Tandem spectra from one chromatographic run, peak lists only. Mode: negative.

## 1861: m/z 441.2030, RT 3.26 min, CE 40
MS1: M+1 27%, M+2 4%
202.0788 -> I=100
203.0870 -> I=88
441.2028 -> I=79
201.0715 -> I=37
254.1550 -> I=8
202.0545 -> I=5
201.0262 -> I=5

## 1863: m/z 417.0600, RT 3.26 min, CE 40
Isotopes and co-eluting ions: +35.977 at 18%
202.0788 -> I=100
203.0867 -> I=97
201.0717 -> I=35
189.9807 -> I=5
266.0092 -> I=4
201.0266 -> I=3

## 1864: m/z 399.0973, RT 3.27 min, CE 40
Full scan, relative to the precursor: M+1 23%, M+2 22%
202.0788 -> I=100
203.0871 -> I=98
201.0715 -> I=35
180.0664 -> I=22
218.0238 -> I=5
163.0398 -> I=5
201.0264 -> I=5
119.0505 -> I=4

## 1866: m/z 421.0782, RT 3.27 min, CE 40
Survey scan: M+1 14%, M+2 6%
202.0788 -> I=100
203.0868 -> I=86
201.0714 -> I=39
202.0502 -> I=11
80.9655 -> I=4
201.0283 -> I=4
203.1112 -> I=4
218.0230 -> I=3

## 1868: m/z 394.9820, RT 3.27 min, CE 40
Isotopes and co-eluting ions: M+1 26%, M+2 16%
202.0788 -> I=100
203.0869 -> I=88
201.0711 -> I=37
134.0613 -> I=9
297.0061 -> I=8
217.0040 -> I=6
315.0195 -> I=6
59.0140 -> I=6
201.0254 -> I=4
119.0509 -> I=4

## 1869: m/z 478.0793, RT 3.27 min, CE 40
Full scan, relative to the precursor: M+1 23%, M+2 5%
202.0788 -> I=100
203.0869 -> I=97
201.0718 -> I=39
418.0608 -> I=17
237.9921 -> I=9
192.9950 -> I=5
191.9866 -> I=4
201.0266 -> I=4
244.7821 -> I=3
85.9449 -> I=3

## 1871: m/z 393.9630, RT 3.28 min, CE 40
202.0788 -> I=100
203.0868 -> I=85
201.0716 -> I=35
217.0028 -> I=23
59.0139 -> I=16
119.0504 -> I=10
174.9924 -> I=5
201.0246 -> I=4
85.0080 -> I=3
202.0266 -> I=3

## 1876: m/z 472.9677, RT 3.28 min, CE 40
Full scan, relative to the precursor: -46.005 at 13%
202.0788 -> I=100
203.0867 -> I=85
201.0716 -> I=37
202.0542 -> I=3

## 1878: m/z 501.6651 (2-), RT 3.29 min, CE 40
202.0788 -> I=100
203.0870 -> I=84
201.0718 -> I=33
78.9590 -> I=25
134.0477 -> I=8
201.0254 -> I=5
124.9073 -> I=3

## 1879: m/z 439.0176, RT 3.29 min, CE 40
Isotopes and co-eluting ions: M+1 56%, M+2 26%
202.0788 -> I=100
203.0870 -> I=97
201.0714 -> I=39
200.9833 -> I=3

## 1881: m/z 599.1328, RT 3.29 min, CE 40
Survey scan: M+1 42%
202.0788 -> I=100
203.0868 -> I=94
201.0713 -> I=38
418.0543 -> I=3

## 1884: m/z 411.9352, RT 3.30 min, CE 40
202.0788 -> I=100
203.0867 -> I=94
201.0719 -> I=33
59.0138 -> I=24
235.9739 -> I=9
234.9753 -> I=5
191.9857 -> I=4
352.0493 -> I=4
89.0946 -> I=3

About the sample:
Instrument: Thermo Orbitrap Exploris 120
Run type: pooled QC
This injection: material: Colon; chromatography: HILIC; Premier ZHILIC column (2.1 × 100 mm, 1.7 μm)
Dataset: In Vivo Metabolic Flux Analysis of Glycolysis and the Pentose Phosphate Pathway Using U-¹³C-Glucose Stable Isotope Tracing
